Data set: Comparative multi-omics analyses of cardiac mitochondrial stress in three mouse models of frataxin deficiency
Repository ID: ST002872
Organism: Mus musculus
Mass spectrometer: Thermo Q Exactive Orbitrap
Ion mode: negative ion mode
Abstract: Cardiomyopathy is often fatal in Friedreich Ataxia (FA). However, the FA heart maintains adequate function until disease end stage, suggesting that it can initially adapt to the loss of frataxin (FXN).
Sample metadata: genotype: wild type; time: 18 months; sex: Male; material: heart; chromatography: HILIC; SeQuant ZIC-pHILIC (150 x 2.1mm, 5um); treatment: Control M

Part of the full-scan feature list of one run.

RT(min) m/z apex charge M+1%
8.59 128.035 3.8e6 - -
8.59 89.027 5.1e5 - -
8.59 169.017 3.9e5 1 4
8.59 89.003 2.5e5 - -
8.61 287.161 5.4e5 1 14
8.61 89.047 2.5e5 - -
8.63 217.003 2.8e6 1 6
8.63 130.087 4.8e5 - -
8.63 299.006 1.8e5 1 12
8.65 101.024 3.9e5 - -
8.67 141.017 2.8e6 - -
8.69 127.015 2.6e5 - -
8.71 89.024 6.4e7 - -
8.77 101.024 4.2e5 - -
8.77 92.975 2.4e5 - -
8.79 142.998 1.9e5 - -
8.81 206.103 2.3e5 - -
8.81 155.001 1.8e5 - -
8.85 220.119 4.2e6 1 10
8.85 146.082 2.0e6 1 7
8.85 130.087 4.8e5 - -
8.85 196.074 2.1e5 - -
8.87 218.139 3.3e5 1 11
8.87 142.998 1.8e5 - -
8.92 144.030 2.4e5 - -
8.94 146.046 8.4e5 1 6
8.94 222.134 5.3e5 1 12
8.94 299.091 1.7e5 1 11
8.96 119.035 3.3e6 - -
8.96 116.035 6.2e5 - -
8.96 199.072 5.1e5 1 9
8.98 215.033 2.2e5 1 8
9.00 180.066 2.5e6 1 10
9.02 96.970 2.6e5 - -
9.02 74.025 1.9e5 - -
9.04 201.025 1.4e6 1 3
9.04 226.996 7.7e5 1 7
9.04 254.015 3.9e5 - -
9.04 202.026 1.6e5 - -
9.06 180.087 5.2e6 1 7
9.06 134.047 8.0e5 - -
9.06 156.043 1.9e5 - -
9.08 299.006 2.4e5 - -
9.10 146.966 3.1e5 - -
9.12 174.992 2.1e5 - -
9.16 124.991 4.6e6 1 2
9.16 189.040 1.7e6 1 7
9.16 102.019 7.2e5 1 3
9.16 126.905 4.2e5 - -
9.22 168.078 1.6e5 1 10
9.31 173.093 2.6e5 1 9
9.33 157.036 1.8e6 1 5
9.39 75.009 8.1e5 - -
9.39 89.027 1.9e5 - -
9.43 89.024 2.3e7 - -
9.43 109.004 3.3e6 - -
9.43 217.048 3.3e5 1 6
9.46 181.072 5.1e5 - -
9.58 181.029 5.7e5 1 4
9.63 109.004 3.3e6 - -
9.63 151.015 1.3e6 - -
9.65 195.044 1.9e5 - -
9.67 784.148 2.4e5 1 29
9.71 215.033 9.7e5 1 7
9.71 242.052 3.4e5 - -
9.71 155.002 2.4e5 - -
9.73 252.066 5.1e5 1 7
9.76 129.019 8.5e5 - -
9.78 88.040 2.3e6 - -
9.78 208.082 3.0e5 1 9
9.80 179.056 7.1e5 - -
9.80 348.087 3.0e5 1 11
9.82 283.113 7.2e5 1 7
9.82 101.024 4.7e5 - -
9.84 88.040 1.7e7 - -
9.84 130.051 5.9e5 - -
9.84 149.045 2.2e5 - -
9.86 316.116 2.0e6 1 11
9.88 105.019 1.5e6 1 4
9.88 242.080 4.6e5 1 10
9.88 131.059 3.9e5 - -
9.92 387.165 9.0e5 1 14
9.92 139.984 5.6e5 - -
9.92 302.055 3.1e5 - -
9.94 392.201 9.5e5 1 14
9.94 310.125 5.2e5 1 11
9.96 130.062 4.7e7 1 0
9.96 88.040 3.2e7 1 3
9.96 261.131 2.7e6 1 9
9.96 131.065 2.2e6 1 2
9.96 113.055 5.6e5 - -
9.96 654.339 4.1e5 1 22
9.96 785.408 2.7e5 1 31
9.96 523.270 2.0e5 1 20
9.96 212.023 1.6e5 - -
9.98 212.065 3.0e5 - -
10.00 75.009 7.6e5 - -
10.00 131.059 5.4e5 1 5
10.00 166.039 4.0e5 1 6
10.00 131.046 2.8e5 - -
